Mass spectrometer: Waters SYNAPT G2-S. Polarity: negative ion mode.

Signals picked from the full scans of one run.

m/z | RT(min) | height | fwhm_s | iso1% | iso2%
453.171 | 7.64 | 5.0e2 | 15 | - | -
307.192 | 7.64 | 3.9e2 | 65 | - | -
285.206 | 7.64 | 3.4e2 | 43 | - | -
283.190 | 7.64 | 3.2e2 | 28 | - | -
397.185 | 7.70 | 2.0e3 | 16 | - | -
393.170 | 7.70 | 2.0e3 | 33 | 21 | -
447.258 | 7.70 | 1.8e3 | 49 | - | -
425.252 | 7.70 | 1.4e3 | 16 | - | -
381.229 | 7.70 | 9.5e2 | 28 | - | -
409.185 | 7.70 | 9.3e2 | 20 | - | -
517.336 | 7.70 | 4.6e2 | 28 | - | -
497.311 | 7.70 | 4.3e2 | 33 | - | -
146.961 | 7.70 | 4.2e2 | 36 | - | -
588.894 | 7.70 | 2.6e2 | 28 | - | -
399.200 | 7.76 | 1.9e3 | 12 | - | -
385.222 | 7.76 | 9.2e2 | 41 | - | -
467.188 | 7.76 | 7.1e2 | 12 | - | -
379.212 | 7.76 | 5.9e2 | 28 | - | -
349.162 | 7.76 | 5.3e2 | 28 | - | -
485.309 | 7.76 | 4.9e2 | 36 | - | -
183.012 | 7.76 | 4.5e2 | 12 | - | -
423.274 | 7.76 | 3.9e2 | 33 | - | -
509.308 | 7.76 | 3.2e2 | 20 | - | -
529.141 | 7.76 | 2.9e2 | 35 | - | -
453.230 | 7.83 | 1.7e3 | 16 | - | -
373.222 | 7.83 | 1.4e3 | 33 | - | -
433.222 | 7.83 | 1.4e3 | 20 | - | -
473.309 | 7.83 | 7.4e2 | 28 | - | -
365.194 | 7.83 | 5.7e2 | 20 | - | -
387.201 | 7.83 | 5.2e2 | 28 | - | -
154.947 | 7.83 | 3.9e2 | 25 | - | -
423.236 | 7.83 | 3.6e2 | 16 | - | -
287.610 | 7.83 | 2.9e2 | 40 | - | -
441.205 | 7.83 | 2.4e2 | 15 | - | -
242.944 | 7.83 | 2.4e2 | 31 | - | -
451.214 | 7.89 | 7.0e2 | 16 | - | -
600.226 | 7.89 | 4.0e2 | 36 | - | -
107.048 | 7.89 | 2.0e2 | 28 | - | -
547.175 | 7.97 | 7.8e2 | 20 | - | -
281.119 | 7.97 | 4.6e2 | 40 | - | -
394.887 | 7.97 | 3.4e2 | 51 | - | -
479.226 | 8.03 | 1.4e3 | 16 | - | -
146.938 | 8.03 | 5.9e2 | 112 | - | -
240.911 | 8.03 | 3.4e2 | 28 | - | -
330.899 | 8.03 | 3.0e2 | 31 | - | -
430.804 | 8.03 | 1.6e2 | 25 | - | -
316.946 | 8.11 | 8.3e2 | 33 | - | -
387.238 | 8.11 | 6.3e2 | 28 | - | -
289.616 | 8.11 | 5.4e2 | 28 | - | -
166.910 | 8.11 | 2.8e2 | 61 | - | -
413.215 | 8.11 | 2.6e2 | 20 | - | -
187.941 | 8.11 | 2.2e2 | 104 | - | -
267.142 | 8.11 | 2.0e2 | 15 | - | -
159.893 | 8.11 | 1.6e2 | 72 | - | -
150.915 | 8.17 | 5.8e2 | 91 | - | -
321.207 | 8.17 | 4.3e2 | 48 | - | -
395.247 | 8.17 | 2.5e2 | 33 | - | -
271.064 | 8.17 | 1.9e2 | 20 | - | -
375.237 | 8.22 | 8.4e2 | 28 | - | -
529.304 | 8.22 | 7.0e2 | 15 | - | -
313.238 | 8.22 | 5.7e2 | 41 | - | -
459.239 | 8.22 | 4.9e2 | 25 | - | -
269.130 | 8.22 | 4.4e2 | 16 | - | -
399.237 | 8.22 | 3.7e2 | 20 | - | -
423.239 | 8.22 | 2.4e2 | 20 | - | -
194.924 | 8.22 | 2.3e2 | 107 | - | -
343.249 | 8.30 | 1.2e3 | 16 | - | -
489.276 | 8.30 | 4.6e2 | 23 | - | -
295.136 | 8.30 | 4.2e2 | 28 | - | -
146.923 | 8.30 | 4.2e2 | 44 | - | -
437.219 | 8.30 | 2.5e2 | 44 | - | -
315.253 | 8.36 | 1.9e3 | 23 | - | -
461.253 | 8.36 | 5.6e2 | 31 | - | -
327.191 | 8.36 | 5.5e2 | 48 | - | -
231.931 | 8.36 | 2.2e2 | 59 | - | -
102.949 | 8.44 | 4.6e2 | 124 | - | -
148.918 | 8.44 | 1.7e2 | 28 | - | -
573.178 | 8.50 | 2.1e3 | 20 | - | -
192.929 | 8.50 | 4.5e2 | 117 | - | -
367.215 | 8.57 | 8.6e2 | 15 | - | -
251.131 | 8.57 | 8.2e2 | 16 | - | -
233.154 | 8.57 | 7.4e2 | 15 | - | -
473.281 | 8.57 | 7.3e2 | 31 | 35 | -
349.203 | 8.57 | 4.5e2 | 25 | - | -
177.906 | 8.57 | 2.5e2 | 44 | - | -
240.910 | 8.63 | 4.0e2 | 56 | - | -
232.829 | 8.63 | 1.6e2 | 28 | - | -
174.864 | 8.69 | 3.2e2 | 56 | - | -
343.249 | 8.77 | 1.3e3 | 16 | - | -
315.253 | 8.77 | 1.3e3 | 16 | - | -
463.268 | 8.77 | 4.3e2 | 20 | - | -
254.926 | 8.77 | 1.9e2 | 31 | - | -
269.211 | 8.82 | 4.9e2 | 36 | - | -
285.243 | 8.90 | 3.7e2 | 25 | - | -
238.580 | 8.90 | 2.3e2 | 35 | - | -
330.899 | 8.90 | 2.1e2 | 23 | - | -
283.138 | 8.90 | 1.8e2 | 28 | - | -
309.173 | 8.96 | 3.6e2 | 116 | - | -
295.227 | 9.04 | 6.6e2 | 15 | - | -
341.207 | 9.04 | 6.5e2 | 20 | - | -
367.245 | 9.04 | 6.2e2 | 28 | - | -
260.915 | 9.10 | 3.0e2 | 59 | - | -
421.226 | 9.10 | 2.9e2 | 53 | - | -
407.187 | 9.15 | 1.0e3 | 65 | 30 | -
411.243 | 9.15 | 2.7e2 | 20 | - | -
313.112 | 9.23 | 2.5e2 | 23 | - | -
297.243 | 9.29 | 1.9e3 | 20 | - | -
328.903 | 9.29 | 4.7e2 | 56 | - | -
353.199 | 9.29 | 3.2e2 | 84 | - | -
250.840 | 9.29 | 3.2e2 | 92 | - | -
394.888 | 9.37 | 7.7e2 | 56 | - | -
396.890 | 9.37 | 4.5e2 | 104 | - | -
477.195 | 9.37 | 3.0e2 | 28 | - | -
171.947 | 9.37 | 2.5e2 | 56 | - | -
275.025 | 9.37 | 1.8e2 | 40 | - | -
194.905 | 9.43 | 2.3e3 | 80 | 14 | 10
614.821 | 9.43 | 4.1e2 | 57 | - | -
154.948 | 9.43 | 4.0e2 | 41 | - | -
294.830 | 9.43 | 3.8e2 | 65 | - | -
172.956 | 9.43 | 2.0e2 | 57 | - | -
117.929 | 9.51 | 2.2e3 | 181 | 7 | -
216.853 | 9.51 | 1.1e3 | 32 | - | -
478.847 | 9.51 | 5.2e2 | 44 | - | -
332.842 | 9.51 | 3.7e2 | 73 | - | -
176.895 | 9.51 | 3.4e2 | 73 | - | -
365.232 | 9.51 | 3.0e2 | 60 | - | -
400.831 | 9.51 | 2.9e2 | 53 | - | -
254.925 | 9.51 | 2.3e2 | 25 | - | -
768.770 | 9.51 | 2.2e2 | 40 | - | -
128.035 | 9.51 | 1.8e2 | 48 | - | -
616.825 | 9.51 | 1.8e2 | 33 | - | -
206.897 | 9.57 | 1.2e3 | 61 | - | -
114.934 | 9.57 | 9.6e2 | 68 | - | -
118.927 | 9.57 | 8.6e2 | 37 | - | -
410.859 | 9.57 | 8.0e2 | 52 | - | -
256.845 | 9.57 | 7.2e2 | 28 | - | -
562.807 | 9.57 | 6.3e2 | 53 | - | -
199.850 | 9.57 | 5.9e2 | 48 | - | -
258.916 | 9.57 | 5.4e2 | 53 | - | -
177.903 | 9.57 | 4.9e2 | 41 | - | -
181.991 | 9.57 | 4.8e2 | 37 | - | -
772.712 | 9.57 | 4.3e2 | 28 | - | -
824.726 | 9.57 | 3.1e2 | 41 | - | -
138.910 | 9.57 | 2.6e2 | 72 | - | -
479.115 | 9.57 | 2.3e2 | 37 | - | -
271.227 | 9.63 | 8.3e2 | 20 | - | -
326.902 | 9.63 | 8.0e2 | 32 | - | -
190.928 | 9.63 | 7.8e2 | 76 | - | -
341.204 | 9.63 | 6.1e2 | 12 | - | -
339.252 | 9.63 | 5.3e2 | 15 | - | -
766.771 | 9.63 | 5.1e2 | 28 | - | -
630.796 | 9.63 | 4.1e2 | 85 | - | -
378.273 | 9.63 | 3.1e2 | 60 | - | -
682.800 | 9.63 | 2.8e2 | 25 | - | -
375.181 | 9.63 | 1.9e2 | 28 | - | -
842.693 | 9.63 | 1.9e2 | 20 | - | -
431.192 | 9.71 | 1.8e3 | 53 | 36 | 40
442.893 | 9.71 | 7.8e2 | 116 | - | -
307.156 | 9.71 | 6.3e2 | 32 | - | -
698.779 | 9.71 | 4.0e2 | 37 | - | -
184.916 | 9.71 | 4.0e2 | 85 | - | -
154.946 | 9.71 | 3.6e2 | 32 | - | -
752.719 | 9.71 | 3.0e2 | 44 | - | -
284.841 | 9.71 | 2.9e2 | 25 | - | -
716.756 | 9.71 | 2.8e2 | 37 | - | -
832.660 | 9.71 | 2.7e2 | 37 | - | -
836.750 | 9.71 | 1.8e2 | 48 | - | -
274.884 | 9.76 | 1.7e3 | 65 | 27 | -
426.832 | 9.76 | 7.4e2 | 53 | - | -
100.926 | 9.76 | 6.6e2 | 57 | - | -
510.880 | 9.76 | 5.9e2 | 121 | - | -
782.740 | 9.76 | 5.1e2 | 68 | - | -
165.979 | 9.76 | 5.1e2 | 85 | - | -
121.029 | 9.76 | 4.0e2 | 45 | - | -
300.811 | 9.76 | 4.0e2 | 40 | - | -
374.815 | 9.76 | 3.8e2 | 73 | - | -
238.814 | 9.76 | 3.6e2 | 53 | - | -
778.738 | 9.76 | 3.2e2 | 45 | - | -
196.024 | 9.76 | 3.1e2 | 101 | - | -
688.753 | 9.76 | 3.1e2 | 32 | - | -
664.824 | 9.76 | 2.5e2 | 32 | - | -
788.683 | 9.76 | 2.1e2 | 32 | - | -
330.900 | 9.76 | 2.0e2 | 45 | - | -
636.736 | 9.76 | 2.0e2 | 68 | - | -
674.858 | 9.76 | 1.9e2 | 28 | - | -
620.763 | 9.76 | 1.9e2 | 48 | - | -
134.866 | 9.76 | 1.7e2 | 41 | - | -
222.840 | 9.84 | 8.3e2 | 72 | - | -
358.845 | 9.84 | 6.9e2 | 93 | - | -
264.855 | 9.84 | 6.4e2 | 28 | - | -
494.819 | 9.84 | 6.2e2 | 57 | - | -
104.954 | 9.84 | 6.2e2 | 85 | - | -
799.712 | 9.84 | 4.6e2 | 17 | - | -
730.728 | 9.84 | 4.3e2 | 80 | - | -
846.710 | 9.84 | 4.0e2 | 32 | - | -
239.835 | 9.84 | 4.0e2 | 48 | - | -
798.711 | 9.84 | 4.0e2 | 76 | - | -
429.194 | 9.84 | 3.9e2 | 17 | - | -
710.744 | 9.84 | 3.6e2 | 63 | - | -
406.850 | 9.84 | 3.2e2 | 89 | - | -
518.822 | 9.84 | 3.2e2 | 20 | - | -
594.750 | 9.84 | 3.1e2 | 28 | - | -
165.041 | 9.84 | 2.9e2 | 121 | - | -
207.898 | 9.84 | 2.8e2 | 32 | - | -
416.805 | 9.84 | 2.7e2 | 28 | - | -
652.778 | 9.84 | 2.7e2 | 45 | - | -
552.779 | 9.84 | 2.6e2 | 50 | - | -
831.660 | 9.84 | 2.4e2 | 20 | - | -
338.759 | 9.84 | 2.4e2 | 32 | - | -
223.840 | 9.84 | 1.8e2 | 65 | - | -
238.835 | 9.90 | 1.5e3 | 68 | - | -
306.822 | 9.90 | 1.0e3 | 45 | 26 | -
714.750 | 9.90 | 5.1e2 | 45 | - | -
578.780 | 9.90 | 5.0e2 | 37 | - | -
766.761 | 9.90 | 4.4e2 | 48 | - | -
840.695 | 9.90 | 4.2e2 | 68 | - | -
484.789 | 9.90 | 3.6e2 | 35 | - | -
694.767 | 9.90 | 3.5e2 | 57 | - | -
746.701 | 9.90 | 3.0e2 | 48 | - | -
296.888 | 9.90 | 2.8e2 | 40 | - | -
191.019 | 9.90 | 2.6e2 | 28 | - | -
758.815 | 9.90 | 2.6e2 | 40 | - | -
732.810 | 9.90 | 2.4e2 | 25 | - | -
584.811 | 9.90 | 2.4e2 | 28 | - | -
836.767 | 9.90 | 2.3e2 | 35 | - | -
834.758 | 9.90 | 2.2e2 | 37 | - | -
102.957 | 9.98 | 1.8e3 | 137 | - | -
342.871 | 9.98 | 1.1e3 | 81 | - | -
377.271 | 9.98 | 8.6e2 | 53 | - | -
830.736 | 9.98 | 4.5e2 | 37 | - | -
432.846 | 9.98 | 3.7e2 | 36 | - | -
696.766 | 9.98 | 3.7e2 | 28 | - | -
698.780 | 9.98 | 3.4e2 | 80 | - | -
322.795 | 9.98 | 2.5e2 | 25 | - | -
833.740 | 9.98 | 2.4e2 | 28 | - | -
526.758 | 9.98 | 2.3e2 | 45 | - | -
544.822 | 9.98 | 2.3e2 | 37 | - | -
280.988 | 9.98 | 1.9e2 | 20 | - | -
824.798 | 10.04 | 6.4e2 | 61 | - | -
280.899 | 10.04 | 5.7e2 | 68 | - | -
626.784 | 10.04 | 3.9e2 | 53 | - | -
225.955 | 10.04 | 3.1e2 | 45 | - | -
800.709 | 10.04 | 2.6e2 | 40 | - | -
444.889 | 10.04 | 2.5e2 | 69 | - | -
256.902 | 10.04 | 2.0e2 | 61 | - | -
200.858 | 10.10 | 1.8e3 | 85 | - | -
312.835 | 10.10 | 4.8e2 | 85 | - | -
244.975 | 10.10 | 4.4e2 | 57 | - | -
250.144 | 10.10 | 4.3e2 | 68 | - | -
662.736 | 10.10 | 4.0e2 | 33 | - | -
236.961 | 10.10 | 3.4e2 | 121 | - | -
646.766 | 10.10 | 3.4e2 | 109 | - | -
842.704 | 10.10 | 2.1e2 | 28 | - | -
303.198 | 10.10 | 1.8e2 | 28 | - | -
688.827 | 10.18 | 1.2e3 | 41 | - | -
290.857 | 10.18 | 4.7e2 | 60 | - | -
142.927 | 10.18 | 4.4e2 | 28 | - | -
558.796 | 10.18 | 3.7e2 | 73 | - | -
528.850 | 10.18 | 3.5e2 | 65 | - | -
628.783 | 10.18 | 3.1e2 | 43 | - | -
722.777 | 10.18 | 2.5e2 | 20 | - | -
198.864 | 10.18 | 2.5e2 | 73 | - | -
834.745 | 10.18 | 2.4e2 | 53 | - | -
195.051 | 10.18 | 2.4e2 | 88 | - | -
538.881 | 10.18 | 2.4e2 | 15 | - | -
228.902 | 10.18 | 2.1e2 | 33 | - | -
758.735 | 10.18 | 2.0e2 | 48 | - | -
458.770 | 10.18 | 1.9e2 | 76 | - | -
374.905 | 10.23 | 7.8e2 | 146 | - | -
212.911 | 10.23 | 7.5e2 | 105 | 25 | -
348.885 | 10.23 | 6.8e2 | 60 | - | -
201.859 | 10.23 | 4.6e2 | 73 | - | -
183.013 | 10.23 | 4.0e2 | 113 | - | -
295.157 | 10.23 | 3.3e2 | 25 | - | -
469.107 | 10.23 | 3.1e2 | 21 | - | -
642.760 | 10.23 | 3.0e2 | 36 | - | -
184.864 | 10.23 | 2.6e2 | 16 | - | -
333.924 | 10.23 | 2.4e2 | 32 | - | -
333.134 | 10.31 | 1.7e3 | 28 | - | -
636.812 | 10.31 | 9.9e2 | 57 | - | -
145.923 | 10.31 | 6.7e2 | 65 | - | -
141.924 | 10.31 | 5.5e2 | 117 | - | -
748.786 | 10.31 | 3.6e2 | 141 | - | -
724.868 | 10.31 | 2.1e2 | 61 | - | -
784.742 | 10.31 | 1.8e2 | 32 | - | -
442.805 | 10.37 | 4.7e2 | 32 | - | -
816.769 | 10.37 | 3.7e2 | 104 | - | -
814.693 | 10.37 | 3.3e2 | 68 | - | -
746.774 | 10.37 | 2.8e2 | 40 | - | -
272.882 | 10.37 | 2.7e2 | 93 | - | -
510.798 | 10.37 | 2.3e2 | 28 | - | -
101.934 | 10.45 | 1.1e3 | 129 | - | -
584.797 | 10.45 | 4.4e2 | 56 | - | -
738.752 | 10.45 | 4.1e2 | 72 | - | -
790.771 | 10.45 | 3.6e2 | 40 | - | -
510.788 | 10.45 | 3.5e2 | 36 | - | -
309.153 | 10.45 | 2.4e2 | 68 | - | -
716.754 | 10.45 | 1.6e2 | 23 | - | -
202.859 | 10.45 | 1.5e2 | 28 | - | -
526.853 | 10.51 | 8.9e2 | 101 | - | -
365.139 | 10.51 | 6.8e2 | 53 | - | -
149.994 | 10.51 | 2.9e2 | 81 | - | -
172.941 | 10.51 | 1.6e2 | 28 | - | -
762.766 | 10.57 | 5.3e2 | 36 | - | -
842.776 | 10.57 | 3.7e2 | 96 | - | -
132.900 | 10.57 | 2.7e2 | 80 | - | -
705.807 | 10.57 | 2.6e2 | 56 | - | -
594.753 | 10.57 | 2.3e2 | 40 | - | -
296.872 | 10.57 | 2.2e2 | 53 | - | -
102.932 | 10.65 | 4.2e2 | 68 | - | -
600.779 | 10.65 | 4.0e2 | 71 | - | -
814.683 | 10.65 | 3.0e2 | 56 | - | -
637.815 | 10.65 | 2.6e2 | 23 | - | -
490.813 | 10.65 | 2.5e2 | 89 | - | -
233.971 | 10.65 | 2.2e2 | 60 | - | -
782.728 | 10.65 | 1.9e2 | 36 | - | -
673.863 | 10.70 | 1.8e2 | 32 | - | -
814.775 | 10.78 | 4.5e2 | 120 | - | -
570.833 | 10.78 | 3.5e2 | 43 | - | -
560.794 | 10.78 | 2.3e2 | 33 | - | -
562.809 | 10.78 | 2.1e2 | 23 | - | -
485.877 | 10.78 | 2.0e2 | 35 | - | -
168.988 | 10.84 | 2.2e2 | 20 | - | -
333.939 | 10.84 | 1.5e2 | 15 | - | -
128.928 | 10.92 | 8.3e2 | 174 | - | -
778.732 | 10.92 | 5.4e2 | 84 | - | -
392.877 | 10.92 | 3.1e2 | 108 | - | -
830.737 | 10.92 | 3.0e2 | 40 | - | -
800.711 | 10.92 | 2.8e2 | 36 | - | -
736.739 | 10.92 | 2.8e2 | 20 | - | -
821.724 | 10.92 | 2.7e2 | 41 | - | -
838.683 | 10.92 | 2.4e2 | 53 | - | -
224.999 | 10.92 | 2.2e2 | 40 | - | -
195.906 | 10.92 | 1.8e2 | 25 | - | -
134.061 | 10.98 | 3.9e2 | 124 | - | -
179.055 | 10.98 | 3.3e2 | 45 | - | -
328.810 | 10.98 | 3.1e2 | 77 | - | -
244.978 | 10.98 | 2.8e2 | 28 | - | -
806.748 | 10.98 | 2.7e2 | 48 | - | -
326.903 | 10.98 | 2.5e2 | 45 | - | -
469.900 | 11.03 | 4.1e2 | 32 | - | -
848.724 | 11.03 | 3.6e2 | 81 | - | -
510.795 | 11.03 | 2.4e2 | 28 | - | -
444.893 | 11.03 | 2.2e2 | 28 | - | -
602.783 | 11.03 | 2.2e2 | 40 | - | -
797.718 | 11.03 | 2.1e2 | 25 | - | -
326.188 | 11.03 | 1.7e2 | 36 | - | -
312.173 | 11.11 | 3.2e2 | 53 | - | -
142.996 | 11.11 | 2.8e2 | 181 | - | -
408.853 | 11.11 | 2.3e2 | 40 | - | -
356.163 | 11.17 | 2.8e2 | 45 | - | -
277.066 | 11.17 | 1.8e2 | 45 | - | -
714.838 | 11.17 | 1.7e2 | 28 | - | -
172.942 | 11.17 | 1.6e2 | 20 | - | -
836.702 | 11.25 | 3.1e2 | 76 | - | -
826.793 | 11.25 | 3.1e2 | 32 | - | -
789.776 | 11.25 | 2.9e2 | 40 | - | -
394.889 | 11.25 | 2.7e2 | 84 | - | -
516.805 | 11.25 | 2.5e2 | 36 | - | -
656.881 | 11.31 | 5.4e2 | 40 | - | -
746.795 | 11.31 | 4.7e2 | 36 | - | -
680.791 | 11.31 | 2.6e2 | 56 | - | -
828.739 | 11.31 | 2.1e2 | 40 | - | -
834.745 | 11.31 | 2.0e2 | 51 | - | -
800.797 | 11.31 | 1.8e2 | 48 | - | -
844.757 | 11.31 | 1.7e2 | 45 | - | -
406.853 | 11.39 | 4.7e2 | 48 | - | -
485.869 | 11.39 | 3.0e2 | 20 | - | -
448.820 | 11.39 | 1.9e2 | 48 | - | -
296.889 | 11.39 | 1.6e2 | 33 | - | -
807.741 | 11.39 | 1.5e2 | 45 | - | -
736.746 | 11.45 | 7.9e2 | 40 | - | -
738.755 | 11.45 | 5.0e2 | 129 | - | -
209.079 | 11.45 | 4.1e2 | 156 | - | -
670.771 | 11.45 | 3.2e2 | 68 | - | -
560.801 | 11.45 | 2.4e2 | 35 | - | -
197.992 | 11.45 | 2.0e2 | 48 | - | -
376.948 | 11.45 | 2.0e2 | 56 | - | -
510.875 | 11.50 | 2.8e2 | 36 | - | -
770.702 | 11.50 | 2.0e2 | 28 | - | -
660.732 | 11.50 | 1.9e2 | 20 | - | -
808.729 | 11.50 | 1.8e2 | 23 | - | -
292.984 | 11.58 | 4.8e2 | 60 | - | -
848.715 | 11.58 | 4.5e2 | 36 | - | -
836.690 | 11.58 | 3.8e2 | 21 | - | -
822.714 | 11.58 | 3.8e2 | 40 | - | -
705.809 | 11.58 | 3.4e2 | 56 | - | -
612.815 | 11.58 | 2.7e2 | 36 | - | -
167.033 | 11.58 | 2.3e2 | 61 | - | -
321.209 | 11.64 | 6.8e2 | 56 | - | -
489.275 | 11.64 | 4.4e2 | 45 | - | -
409.306 | 11.64 | 3.2e2 | 45 | - | -
574.776 | 11.64 | 2.7e2 | 81 | - | -
290.861 | 11.64 | 2.1e2 | 45 | - | -
801.766 | 11.64 | 1.9e2 | 43 | - | -
101.941 | 11.64 | 1.7e2 | 20 | - | -
737.761 | 11.64 | 1.6e2 | 56 | - | -
746.787 | 11.72 | 6.6e2 | 116 | - | -
778.727 | 11.72 | 5.4e2 | 28 | 43 | -
151.012 | 11.72 | 3.4e2 | 32 | - | -
